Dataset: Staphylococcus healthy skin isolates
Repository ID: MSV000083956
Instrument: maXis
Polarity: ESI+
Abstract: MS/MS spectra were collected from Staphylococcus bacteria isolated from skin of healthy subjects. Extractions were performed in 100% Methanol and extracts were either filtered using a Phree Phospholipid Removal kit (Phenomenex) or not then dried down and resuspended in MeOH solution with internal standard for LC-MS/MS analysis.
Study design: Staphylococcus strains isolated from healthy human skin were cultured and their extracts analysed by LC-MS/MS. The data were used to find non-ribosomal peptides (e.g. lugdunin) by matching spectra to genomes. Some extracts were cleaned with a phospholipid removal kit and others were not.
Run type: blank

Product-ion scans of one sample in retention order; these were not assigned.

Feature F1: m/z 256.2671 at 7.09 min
97.095 (70);
101.056 (87);
127.143 (100);
139.006 (62);
171.138 (42);
198.866 (80);
219.213 (100)

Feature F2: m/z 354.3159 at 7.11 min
111.043 (17);
113.070 (16);
118.083 (16);
121.071 (17);
147.077 (25);
159.119 (15);
177.116 (16);
222.035 (21);
259.098 (14);
296.281 (17);
303.278 (21);
313.297 (26);
315.193 (22);
317.297 (13);
331.292 (46);
335.287 (15);
352.260 (14);
354.315 (100)

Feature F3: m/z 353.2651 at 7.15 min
95.016 (14);
117.066 (17);
125.082 (17);
131.050 (24);
165.923 (12);
167.182 (11);
195.104 (23);
217.186 (26);
222.047 (22);
231.958 (16);
304.186 (22);
313.289 (11);
331.228 (4);
331.295 (100);
332.254 (26);
332.305 (36);
349.305 (13);
351.235 (24)

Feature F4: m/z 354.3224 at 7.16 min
99.065 (11);
117.055 (14);
139.144 (15);
183.091 (9);
203.944 (23);
214.175 (18);
289.056 (18);
289.114 (13);
295.085 (10);
315.294 (13);
321.324 (15);
331.306 (100);
332.269 (12);
332.319 (15);
349.291 (11);
352.255 (11);
352.304 (10);
354.324 (99)

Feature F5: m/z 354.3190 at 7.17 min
97.049 (18);
103.039 (21);
123.067 (22);
131.089 (20);
224.982 (19);
253.222 (17);
265.219 (18);
289.262 (18);
297.115 (16);
313.240 (15);
313.301 (13);
331.307 (35);
332.234 (15);
332.307 (25);
333.310 (19);
338.328 (14);
338.349 (14);
354.321 (100)

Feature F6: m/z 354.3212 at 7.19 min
147.084 (10);
156.139 (11);
199.169 (9);
248.203 (9);
307.034 (9);
307.074 (7);
311.321 (7);
313.297 (34);
314.256 (9);
315.292 (9);
331.001 (11);
331.239 (11);
331.308 (71);
332.296 (12);
335.287 (16);
338.335 (26);
349.328 (31);
354.322 (100)

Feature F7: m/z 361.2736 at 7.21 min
176.968 (16);
202.885 (12);
254.876 (5);
278.175 (20);
313.267 (13);
314.127 (12);
336.230 (9);
361.273 (100)

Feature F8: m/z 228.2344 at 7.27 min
153.125 (58);
169.080 (57);
181.104 (100)

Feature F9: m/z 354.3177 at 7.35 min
93.036 (9);
95.017 (9);
97.044 (20);
99.066 (13);
114.084 (12);
117.063 (11);
131.074 (12);
142.902 (8);
193.015 (8);
237.224 (10);
312.295 (15);
313.293 (22);
314.289 (10);
331.305 (100);
332.273 (11);
332.301 (9);
349.302 (11);
354.317 (72)

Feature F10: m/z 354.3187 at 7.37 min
76.995 (11);
85.102 (15);
95.009 (11);
95.024 (13);
115.115 (11);
131.065 (11);
139.154 (11);
147.089 (12);
173.138 (18);
240.232 (14);
256.188 (12);
296.285 (13);
313.293 (39);
331.305 (90);
332.314 (41);
349.255 (11);
349.301 (16);
354.320 (100)

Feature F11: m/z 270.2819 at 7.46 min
96.924 (27);
154.088 (5);
233.203 (14);
270.285 (100)

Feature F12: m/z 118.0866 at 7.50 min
118.052 (12);
118.087 (100)

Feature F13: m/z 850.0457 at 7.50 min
194.002 (20);
236.962 (16);
247.005 (12);
260.961 (13);
459.928 (16);
460.977 (14);
472.954 (15);
521.941 (13);
563.968 (22);
564.938 (13);
569.325 (13);
635.959 (12);
675.977 (28);
807.925 (16);
808.004 (96);
808.996 (49);
847.626 (20);
850.045 (100)

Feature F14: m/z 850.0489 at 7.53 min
243.950 (13);
248.905 (14);
256.970 (26);
319.938 (16);
328.968 (12);
390.965 (13);
411.943 (12);
420.943 (11);
431.956 (14);
457.363 (12);
583.991 (12);
596.707 (16);
676.007 (28);
693.988 (13);
765.943 (11);
808.002 (100);
808.987 (22);
850.061 (46)

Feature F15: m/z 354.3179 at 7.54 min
77.009 (12);
94.999 (9);
95.017 (13);
97.092 (10);
100.068 (9);
119.075 (11);
125.136 (11);
135.088 (11);
145.098 (9);
225.203 (7);
295.292 (6);
313.307 (28);
331.307 (100);
332.210 (9);
332.309 (35);
333.278 (12);
349.314 (20);
354.317 (78)

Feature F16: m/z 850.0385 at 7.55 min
164.960 (17);
210.123 (15);
213.128 (13);
247.934 (10);
299.914 (12);
319.916 (11);
328.957 (16);
346.910 (10);
351.011 (15);
454.212 (11);
483.003 (10);
535.115 (12);
675.976 (31);
694.030 (14);
807.995 (100);
809.005 (35);
838.564 (11);
850.027 (43)

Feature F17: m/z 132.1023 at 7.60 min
86.072 (10);
86.098 (79);
132.104 (100)

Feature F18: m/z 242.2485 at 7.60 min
205.194 (7);
242.249 (100)

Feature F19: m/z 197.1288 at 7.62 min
124.122 (7);
153.068 (9);
169.133 (7);
190.985 (5);
197.131 (100)

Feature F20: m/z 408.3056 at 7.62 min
108.039 (15);
138.055 (24);
177.052 (11);
179.125 (16);
180.135 (21);
191.144 (19);
211.138 (15);
220.154 (10);
236.154 (37);
237.114 (17);
237.951 (7);
241.786 (5);
250.172 (100);
251.181 (22);
266.175 (19);
362.299 (11);
371.158 (10);
406.296 (12)

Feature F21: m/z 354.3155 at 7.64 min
99.064 (15);
139.038 (15);
147.082 (14);
219.185 (8);
235.211 (8);
250.259 (9);
292.162 (7);
303.270 (8);
310.327 (10);
313.303 (21);
331.293 (100);
332.314 (39);
347.012 (7);
347.188 (16);
348.131 (10);
349.302 (9);
352.247 (11);
352.389 (9)

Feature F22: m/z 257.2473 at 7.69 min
164.208 (7);
197.126 (18);
257.251 (100)

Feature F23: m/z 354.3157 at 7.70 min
137.126 (16);
164.882 (4);
241.215 (7);
250.114 (11);
285.006 (10);
309.331 (12);
312.359 (3);
313.298 (21);
314.293 (9);
331.262 (30);
331.305 (76);
332.303 (22);
333.313 (7);
354.314 (100)

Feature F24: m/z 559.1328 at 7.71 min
115.052 (7);
196.976 (6);
223.062 (6);
227.065 (6);
228.042 (7);
251.136 (8);
261.927 (8);
270.981 (8);
285.024 (6);
301.203 (8);
357.067 (21);
358.079 (6);
372.095 (6);
373.103 (13);
374.083 (6);
450.105 (8);
557.433 (7);
559.134 (100)

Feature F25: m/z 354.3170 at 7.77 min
117.075 (10);
145.102 (10);
177.131 (9);
230.141 (16);
252.282 (8);
257.204 (12);
296.199 (8);
313.248 (10);
313.293 (24);
314.293 (7);
315.302 (14);
331.263 (16);
331.302 (100);
332.316 (38);
334.766 (3);
349.303 (24);
351.318 (10)

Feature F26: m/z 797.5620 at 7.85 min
382.290 (12);
437.140 (11);
437.197 (10);
439.198 (13);
439.258 (100);
440.214 (28);
440.248 (12);
441.211 (16);
441.261 (21);
442.266 (9);
445.824 (6);
793.553 (7);
793.684 (14)

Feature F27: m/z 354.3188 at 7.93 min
85.109 (10);
125.132 (8);
149.081 (8);
197.019 (6);
211.077 (15);
230.118 (12);
266.988 (8);
271.260 (4);
295.158 (13);
296.282 (9);
307.260 (12);
313.303 (10);
331.301 (78);
332.315 (26);
333.318 (7);
349.322 (6);
350.309 (7);
354.321 (100)

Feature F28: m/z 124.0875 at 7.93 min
123.044 (22);
123.068 (14);
124.089 (100)

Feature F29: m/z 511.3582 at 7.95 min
142.933 (8);
152.069 (9);
164.932 (8);
284.089 (12);
301.142 (10);
340.188 (11);
381.292 (9);
455.428 (9);
508.371 (8);
511.364 (100)

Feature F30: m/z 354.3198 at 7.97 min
90.029 (35);
113.085 (23);
127.094 (12);
216.119 (20);
226.938 (15);
257.241 (22);
313.291 (43);
314.206 (14);
314.281 (14);
331.303 (100);
331.720 (11);
331.846 (10);
332.281 (13);
332.314 (37);
333.306 (18);
349.327 (14);
352.347 (22);
354.315 (68)

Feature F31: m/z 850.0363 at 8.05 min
175.987 (41);
248.897 (18);
262.035 (17);
275.096 (23);
319.926 (26);
355.954 (15);
357.947 (18);
365.198 (15);
366.066 (17);
370.970 (16);
442.003 (22);
449.919 (15);
481.959 (21);
655.976 (26);
675.988 (25);
677.015 (17);
807.995 (100);
808.995 (16)

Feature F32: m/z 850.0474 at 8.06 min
178.011 (9);
248.926 (13);
299.253 (9);
320.791 (7);
339.923 (8);
379.023 (7);
403.943 (9);
411.949 (9);
532.968 (7);
583.941 (7);
627.255 (8);
675.958 (13);
808.013 (100);
808.865 (11);
808.972 (9);
809.013 (18);
847.554 (7);
850.047 (32)

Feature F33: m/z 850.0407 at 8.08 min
200.861 (13);
227.914 (11);
227.938 (9);
248.922 (11);
278.780 (9);
278.825 (11);
328.969 (8);
431.930 (11);
451.970 (13);
563.967 (19);
581.962 (9);
635.949 (10);
655.984 (9);
675.981 (21);
695.984 (14);
808.005 (100);
808.997 (15);
850.049 (24)

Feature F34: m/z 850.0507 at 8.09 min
88.021 (14);
230.919 (9);
270.132 (11);
288.925 (11);
297.187 (13);
312.787 (10);
424.919 (11);
431.944 (17);
456.941 (15);
460.988 (10);
563.911 (14);
563.962 (12);
675.984 (33);
807.863 (22);
807.998 (100);
809.010 (11);
809.042 (11);
810.038 (12)

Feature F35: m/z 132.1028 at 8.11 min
86.096 (46);
87.102 (15);
132.104 (100)

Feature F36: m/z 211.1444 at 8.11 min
115.114 (100);
128.097 (83);
151.940 (95);
195.077 (97)

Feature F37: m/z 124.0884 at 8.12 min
123.962 (5);
124.042 (20);
124.088 (100)

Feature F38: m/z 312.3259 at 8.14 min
270.283 (100);
285.186 (36);
295.133 (98);
310.293 (66)

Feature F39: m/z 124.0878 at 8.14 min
123.093 (9);
124.060 (16);
124.088 (100);
124.163 (5)

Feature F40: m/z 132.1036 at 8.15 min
86.070 (3);
86.097 (10);
98.960 (10);
132.101 (100)

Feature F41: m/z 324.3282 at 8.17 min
126.135 (89);
135.116 (100);
154.061 (72);
170.185 (66);
182.156 (20);
253.107 (84);
261.888 (72);
285.265 (67);
285.287 (93)

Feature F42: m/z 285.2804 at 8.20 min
83.024 (15);
89.058 (14);
111.081 (21);
159.139 (12);
163.145 (11);
177.017 (18);
180.896 (12);
185.129 (13);
187.167 (8);
215.205 (11);
215.892 (7);
252.130 (14);
266.253 (18);
279.899 (14);
285.284 (100)

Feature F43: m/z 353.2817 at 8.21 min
167.169 (11);
178.995 (8);
200.861 (9);
222.057 (8);
230.138 (9);
267.111 (7);
293.013 (9);
295.143 (10);
299.183 (5);
331.295 (30);
351.232 (7);
353.282 (100)

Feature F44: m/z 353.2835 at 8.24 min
85.103 (21);
147.083 (5);
154.024 (21);
177.905 (9);
313.257 (14);
331.302 (91);
331.672 (5);
332.303 (22);
349.327 (23);
351.132 (10);
351.183 (13);
351.214 (12);
351.282 (18);
353.287 (100)

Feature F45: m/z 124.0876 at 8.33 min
123.097 (6);
123.932 (3);
124.012 (5);
124.037 (11);
124.086 (100);
124.118 (2)

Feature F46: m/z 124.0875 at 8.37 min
80.364 (7);
124.087 (100)

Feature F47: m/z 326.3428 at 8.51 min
284.251 (20);
284.298 (100);
285.299 (45)

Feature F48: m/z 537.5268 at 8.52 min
184.886 (11);
239.123 (10);
253.263 (12);
281.296 (30);
282.242 (16);
282.275 (60);
283.276 (7);
285.068 (10);
299.232 (26);
299.309 (41);
313.129 (13);
335.828 (21);
339.342 (8);
357.069 (10);
476.304 (10);
519.431 (13);
534.371 (18);
537.535 (100)

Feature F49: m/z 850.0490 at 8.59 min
164.962 (8);
191.903 (7);
214.918 (10);
227.930 (7);
232.926 (8);
299.928 (8);
319.930 (8);
563.963 (9);
655.987 (9);
675.979 (16);
765.801 (7);
790.040 (7);
807.639 (8);
807.844 (10);
808.007 (100);
808.985 (16);
809.045 (10);
850.057 (28)

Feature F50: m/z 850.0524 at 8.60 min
157.098 (8);
187.093 (8);
192.024 (7);
247.938 (11);
357.895 (7);
389.982 (7);
411.954 (9);
563.555 (7);
655.968 (7);
675.980 (10);
676.988 (8);
693.984 (10);
807.867 (19);
807.944 (20);
808.005 (100);
809.010 (31);
809.066 (7);
850.056 (32)

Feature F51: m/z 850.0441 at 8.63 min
234.975 (20);
250.909 (15);
304.950 (13);
319.934 (19);
320.934 (13);
332.973 (13);
431.949 (22);
470.919 (11);
523.921 (11);
543.959 (13);
563.982 (12);
564.986 (14);
675.982 (20);
676.023 (13);
807.995 (100);
809.011 (34);
810.027 (11);
850.045 (62)

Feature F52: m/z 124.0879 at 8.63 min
115.963 (3);
124.089 (100)

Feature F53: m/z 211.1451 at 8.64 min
125.427 (4);
211.145 (100)

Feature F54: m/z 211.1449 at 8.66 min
149.060 (12);
183.150 (21);
211.147 (100)

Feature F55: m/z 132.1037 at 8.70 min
86.099 (21);
103.228 (21);
132.104 (100)

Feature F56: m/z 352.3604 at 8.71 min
97.087 (100);
156.143 (48);
167.150 (63);
254.241 (37);
264.857 (51);
268.262 (41);
284.287 (59);
313.303 (72);
317.320 (77);
322.091 (51);
335.277 (36);
335.330 (38);
336.335 (20);
347.962 (39)

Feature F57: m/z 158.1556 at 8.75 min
114.097 (14);
133.979 (9);
140.115 (12);
158.155 (100)

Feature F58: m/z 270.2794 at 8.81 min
269.209 (6);
270.115 (5);
270.236 (21);
270.279 (100)

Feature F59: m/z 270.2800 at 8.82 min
193.198 (11);
207.219 (6);
212.142 (7);
251.158 (8);
270.282 (100)

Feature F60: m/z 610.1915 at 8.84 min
79.996 (29);
239.098 (73);
240.094 (28);
267.005 (38);
285.016 (62);
299.057 (46);
303.031 (23);
344.948 (37);
355.070 (100);
356.067 (63);
357.072 (26);
371.104 (38);
375.078 (34);
384.940 (35);
386.966 (35);
490.080 (39);
509.344 (24);
607.269 (31)

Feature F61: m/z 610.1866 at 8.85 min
140.067 (12);
239.063 (11);
239.096 (16);
266.996 (11);
281.057 (11);
285.018 (20);
286.003 (11);
299.061 (17);
308.846 (12);
349.906 (11);
355.071 (53);
356.072 (15);
357.068 (20);
373.071 (21);
415.040 (14);
418.983 (11);
420.000 (13);
610.179 (100)

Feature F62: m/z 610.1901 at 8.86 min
101.066 (20);
167.054 (13);
221.059 (17);
221.097 (13);
226.055 (18);
239.098 (22);
287.003 (19);
299.061 (34);
326.961 (13);
327.957 (17);
342.033 (15);
355.070 (100);
356.069 (33);
357.069 (28);
360.022 (14);
401.987 (13);
415.027 (20);
553.424 (13)

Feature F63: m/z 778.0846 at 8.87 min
117.095 (19);
137.134 (13);
175.125 (14);
185.115 (13);
227.059 (18);
234.959 (18);
267.075 (12);
289.234 (13);
297.930 (15);
308.190 (19);
369.939 (21);
401.040 (13);
429.944 (16);
479.990 (13);
693.834 (12);
693.987 (100);
735.713 (14);
736.033 (66)

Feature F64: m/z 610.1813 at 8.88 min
85.069 (27);
190.893 (27);
221.076 (19);
224.071 (21);
284.995 (34);
285.975 (22);
295.147 (29);
298.945 (21);
299.073 (22);
355.075 (100);
356.069 (63);
357.073 (59);
401.993 (24);
402.975 (19);
419.013 (20);
420.986 (25);
483.943 (24);
610.182 (86)

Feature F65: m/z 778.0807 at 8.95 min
115.072 (18);
230.930 (14);
243.945 (16);
284.792 (16);
297.926 (19);
413.244 (19);
429.912 (16);
429.953 (19);
449.945 (30);
513.191 (16);
513.958 (18);
608.172 (15);
693.587 (15);
693.939 (19);
693.996 (100);
694.992 (14);
736.031 (26);
737.049 (21)

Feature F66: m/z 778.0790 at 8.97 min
191.900 (21);
203.136 (17);
297.931 (20);
317.923 (16);
358.827 (16);
360.041 (16);
439.186 (21);
467.974 (15);
561.976 (21);
693.989 (100);
695.000 (34);
695.997 (16);
714.988 (16);
736.001 (38);
736.049 (38);
738.052 (16);
775.477 (15);
778.088 (38)

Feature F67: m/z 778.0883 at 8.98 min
81.032 (13);
87.041 (16);
99.076 (11);
225.932 (17);
298.920 (11);
313.017 (15);
328.927 (15);
345.161 (11);
429.928 (10);
441.301 (16);
495.205 (12);
561.950 (11);
579.983 (12);
604.851 (17);
693.987 (100);
736.024 (16);
737.050 (14);
778.078 (58)

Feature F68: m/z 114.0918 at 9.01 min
113.657 (12);
114.094 (100);
114.178 (3);
114.211 (3)

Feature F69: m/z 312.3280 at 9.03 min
161.043 (29);
181.139 (79);
265.052 (24);
270.274 (94);
273.123 (65);
285.162 (100);
294.268 (81);
295.141 (53)

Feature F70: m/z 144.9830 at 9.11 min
121.969 (100);
144.982 (50)

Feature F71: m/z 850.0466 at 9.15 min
110.014 (8);
227.915 (9);
249.099 (8);
392.946 (7);
431.953 (6);
451.955 (8);
516.939 (7);
523.979 (7);
543.931 (6);
583.992 (7);
675.972 (11);
676.011 (13);
806.587 (7);
807.871 (10);
807.919 (20);
807.999 (100);
808.982 (10);
850.054 (24)

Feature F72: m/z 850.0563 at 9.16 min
95.088 (8);
190.905 (5);
299.926 (6);
320.928 (6);
337.946 (8);
341.103 (8);
348.977 (10);
361.390 (6);
411.940 (8);
451.959 (6);
543.930 (8);
583.962 (6);
655.988 (6);
675.991 (19);
808.000 (100);
808.945 (11);
809.015 (37);
850.048 (42)

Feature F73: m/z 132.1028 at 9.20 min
86.093 (30);
121.968 (13);
132.100 (100)

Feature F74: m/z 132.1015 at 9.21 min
86.094 (100);
87.102 (35);
114.022 (27);
132.105 (84)
